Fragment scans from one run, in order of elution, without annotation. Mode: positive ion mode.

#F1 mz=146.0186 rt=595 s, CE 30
+++ (> 30 %) at m/z 128.0710, 122.9694, 121.9662, 100.0759, 91.9983, 81.0339.

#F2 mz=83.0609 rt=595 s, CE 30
+ (≤ 5 %) at m/z 56.0501.
+++ (> 30 %) at m/z 83.0609.

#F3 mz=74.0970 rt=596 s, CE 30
+ (≤ 5 %) at m/z 59.0736, 58.0658, 57.0454, 57.0341.
++ (5–30 %) at m/z 56.0501.
+++ (> 30 %) at m/z 74.0970.

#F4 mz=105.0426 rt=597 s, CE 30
+ (≤ 5 %) at m/z 70.0657.
++ (5–30 %) at m/z 89.0832, 87.0268, 85.0111, 61.0784, 59.0691, 58.9957, 58.0658.
+++ (> 30 %) at m/z 61.0848, 61.0113, 60.0814.

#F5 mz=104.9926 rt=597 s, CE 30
++ (5–30 %) at m/z 88.0762, 88.0155, 87.0268, 70.0658, 68.9732, 60.9411, 59.0691, 58.0658.
+++ (> 30 %) at m/z 61.0848, 61.0113, 60.0814.

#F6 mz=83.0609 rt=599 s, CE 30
+ (≤ 5 %) at m/z 56.0502.
+++ (> 30 %) at m/z 83.0609.

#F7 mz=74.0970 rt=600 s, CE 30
+ (≤ 5 %) at m/z 59.0736, 58.0658, 57.0453, 57.0342.
++ (5–30 %) at m/z 56.0502.
+++ (> 30 %) at m/z 74.0971.

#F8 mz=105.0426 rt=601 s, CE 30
+ (≤ 5 %) at m/z 90.9001, 77.9425, 59.0629, 55.9445, 52.9709.
++ (5–30 %) at m/z 87.0268, 61.0113, 59.0691, 58.0658.
+++ (> 30 %) at m/z 61.0848, 60.0814.

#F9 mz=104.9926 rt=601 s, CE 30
++ (5–30 %) at m/z 88.0760, 87.0265, 70.0657, 61.0113, 59.0691, 58.9957, 58.0658.
+++ (> 30 %) at m/z 61.0848, 60.0815.

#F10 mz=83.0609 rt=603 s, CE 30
+ (≤ 5 %) at m/z 56.0502, 55.0549.
+++ (> 30 %) at m/z 83.0609.

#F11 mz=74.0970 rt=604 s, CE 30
+ (≤ 5 %) at m/z 59.0736, 58.0658, 57.0454, 57.0342.
++ (5–30 %) at m/z 56.0502.
+++ (> 30 %) at m/z 74.0971.

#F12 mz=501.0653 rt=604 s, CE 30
++ (5–30 %) at m/z 251.0364.
+++ (> 30 %) at m/z 126.0221.

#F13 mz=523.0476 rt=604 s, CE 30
+ (≤ 5 %) at m/z 189.0303.
++ (5–30 %) at m/z 273.0183.
+++ (> 30 %) at m/z 148.0038.

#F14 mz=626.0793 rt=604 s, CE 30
+++ (> 30 %) at m/z 251.0364, 126.0220.

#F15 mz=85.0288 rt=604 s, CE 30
+ (≤ 5 %) at m/z 56.0501.
++ (5–30 %) at m/z 57.0342.
+++ (> 30 %) at m/z 85.0289.

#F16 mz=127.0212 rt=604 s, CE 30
+ (≤ 5 %) at m/z 124.1496, 110.0074, 109.9991, 109.9952, 108.0117.
++ (5–30 %) at m/z 109.0110.
+++ (> 30 %) at m/z 127.0210, 109.0148, 81.0452.

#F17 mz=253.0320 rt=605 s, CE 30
+ (≤ 5 %) at m/z 127.0254, 110.0073, 108.0116.
+++ (> 30 %) at m/z 128.0178, 126.0220.

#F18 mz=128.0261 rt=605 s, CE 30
+ (≤ 5 %) at m/z 110.9913, 108.0115, 82.0656, 82.0485.
++ (5–30 %) at m/z 128.0257.
+++ (> 30 %) at m/z 110.0074.

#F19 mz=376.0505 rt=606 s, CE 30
+ (≤ 5 %) at m/z 251.0363.
+++ (> 30 %) at m/z 126.0220.

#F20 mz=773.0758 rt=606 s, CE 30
+++ (> 30 %) at m/z 398.0327, 273.0181, 148.0037.

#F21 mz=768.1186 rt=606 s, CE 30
+ (≤ 5 %) at m/z 603.1378, 502.9613, 298.8387, 195.0493, 164.1575, 140.0879.
++ (5–30 %) at m/z 501.0675, 489.3872, 464.2928, 376.0507, 164.9088, 106.0865.
+++ (> 30 %) at m/z 251.0363, 126.0220.

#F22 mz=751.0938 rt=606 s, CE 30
+ (≤ 5 %) at m/z 501.0654, 376.0507.
+++ (> 30 %) at m/z 251.0364, 126.0220.

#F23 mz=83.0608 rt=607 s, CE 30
+ (≤ 5 %) at m/z 78.8807, 72.0551, 56.0502.
+++ (> 30 %) at m/z 83.0609.

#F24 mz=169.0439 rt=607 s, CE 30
+ (≤ 5 %) at m/z 127.0254.
++ (5–30 %) at m/z 128.0257, 110.0074.
+++ (> 30 %) at m/z 128.0178.

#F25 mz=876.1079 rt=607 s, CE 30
+ (≤ 5 %) at m/z 501.0651.
++ (5–30 %) at m/z 376.0507, 126.0219.
+++ (> 30 %) at m/z 251.0363.

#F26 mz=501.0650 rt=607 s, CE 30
++ (5–30 %) at m/z 251.0364.
+++ (> 30 %) at m/z 126.0221.

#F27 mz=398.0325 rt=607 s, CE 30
+ (≤ 5 %) at m/z 314.0322, 291.0162, 273.0055, 189.0303.
+++ (> 30 %) at m/z 148.0039.

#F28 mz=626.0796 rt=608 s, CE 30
+++ (> 30 %) at m/z 251.0364, 126.0220.

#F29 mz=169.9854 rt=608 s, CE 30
+ (≤ 5 %) at m/z 160.2102, 129.0149, 128.0258, 111.0920, 111.0109, 110.0074, 105.9652.
+++ (> 30 %) at m/z 169.9857, 129.0210, 128.0178.

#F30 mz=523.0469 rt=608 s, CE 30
+ (≤ 5 %) at m/z 189.0301.
++ (5–30 %) at m/z 273.0182.
+++ (> 30 %) at m/z 148.0038.

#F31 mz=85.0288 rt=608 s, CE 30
++ (5–30 %) at m/z 57.0342.
+++ (> 30 %) at m/z 85.0289.

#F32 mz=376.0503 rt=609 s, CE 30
+ (≤ 5 %) at m/z 251.0361.
+++ (> 30 %) at m/z 126.0220.

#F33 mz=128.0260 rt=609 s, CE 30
+ (≤ 5 %) at m/z 121.1201, 110.9914, 108.0116.
+++ (> 30 %) at m/z 128.0257, 110.0074.

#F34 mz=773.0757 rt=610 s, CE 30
+++ (> 30 %) at m/z 398.0329, 273.0182, 148.0037.

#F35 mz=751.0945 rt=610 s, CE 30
+ (≤ 5 %) at m/z 376.0505.
+++ (> 30 %) at m/z 251.0363, 126.0219.

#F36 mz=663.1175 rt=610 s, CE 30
+ (≤ 5 %) at m/z 608.3941, 495.2234, 413.9977, 384.1432, 383.1404, 306.9937, 288.9831, 271.0670, 270.0637, 253.0574, 168.0328, 127.0255, 57.0705.
++ (5–30 %) at m/z 552.3313, 551.3279, 439.2028, 289.0776, 288.0742, 126.0220.
+++ (> 30 %) at m/z 496.2686, 495.2653, 440.2059.

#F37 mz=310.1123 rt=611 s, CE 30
+ (≤ 5 %) at m/z 292.0463, 256.0247, 231.0410, 214.0142, 208.0123, 197.0444, 194.0786, 185.0421, 176.0682, 167.0336, 158.0576, 149.0208, 121.0285, 119.0106.
++ (5–30 %) at m/z 143.0315.
+++ (> 30 %) at m/z 274.0353, 226.0143, 190.0144, 148.0038.

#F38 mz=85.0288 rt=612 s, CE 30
++ (5–30 %) at m/z 57.0342.
+++ (> 30 %) at m/z 85.0289.

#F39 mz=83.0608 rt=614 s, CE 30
+ (≤ 5 %) at m/z 56.0501.
+++ (> 30 %) at m/z 83.0609.

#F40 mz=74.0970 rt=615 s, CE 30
+ (≤ 5 %) at m/z 70.0656, 59.0736, 58.0658, 57.0454, 57.0341.
++ (5–30 %) at m/z 56.0501.
+++ (> 30 %) at m/z 74.0970.

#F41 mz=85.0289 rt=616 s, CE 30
+ (≤ 5 %) at m/z 68.0500, 56.0502.
++ (5–30 %) at m/z 57.0342.
+++ (> 30 %) at m/z 85.0289.

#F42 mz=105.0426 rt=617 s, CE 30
++ (5–30 %) at m/z 84.1155, 75.0661, 61.0785, 59.0691, 58.0658.
+++ (> 30 %) at m/z 61.0848, 60.0814.

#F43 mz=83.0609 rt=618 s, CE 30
+ (≤ 5 %) at m/z 56.0502.
+++ (> 30 %) at m/z 83.0609.

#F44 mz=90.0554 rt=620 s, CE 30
++ (5–30 %) at m/z 70.0657, 58.0658.
+++ (> 30 %) at m/z 90.0554, 72.0814.

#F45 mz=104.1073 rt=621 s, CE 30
+ (≤ 5 %) at m/z 86.0606, 59.0736, 58.0658, 57.0342.
++ (5–30 %) at m/z 60.0815.
+++ (> 30 %) at m/z 104.1074.

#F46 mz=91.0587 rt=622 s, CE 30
++ (5–30 %) at m/z 73.0847, 73.0401, 65.0391.
+++ (> 30 %) at m/z 91.0587.

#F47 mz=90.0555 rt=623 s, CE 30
++ (5–30 %) at m/z 70.1383, 66.3093, 58.6139, 57.5701, 54.2361, 51.9331.
+++ (> 30 %) at m/z 90.0554.

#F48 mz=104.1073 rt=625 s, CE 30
+ (≤ 5 %) at m/z 86.0603, 59.0736, 58.0658.
++ (5–30 %) at m/z 60.0814.
+++ (> 30 %) at m/z 104.1073.

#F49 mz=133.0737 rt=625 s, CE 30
+ (≤ 5 %) at m/z 116.0537, 116.0344, 115.0696, 88.0592, 87.0558, 76.0400.
++ (5–30 %) at m/z 133.0740.
+++ (> 30 %) at m/z 91.0588, 90.0554.

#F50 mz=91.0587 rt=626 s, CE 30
++ (5–30 %) at m/z 73.0846, 73.0402, 65.0391.
+++ (> 30 %) at m/z 91.0586.

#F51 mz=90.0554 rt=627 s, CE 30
++ (5–30 %) at m/z 85.8937, 70.9513.
+++ (> 30 %) at m/z 90.0554, 72.0813.

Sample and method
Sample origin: Mus musculus
Acquired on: Thermo Q Exactive HF-X Orbitrap
Extract: acetonitrile/methanol/water 4/4/2
Method: HILIC positive mode
Material: Liver
Treatment: fed (control)
Genotype: wild type
Study: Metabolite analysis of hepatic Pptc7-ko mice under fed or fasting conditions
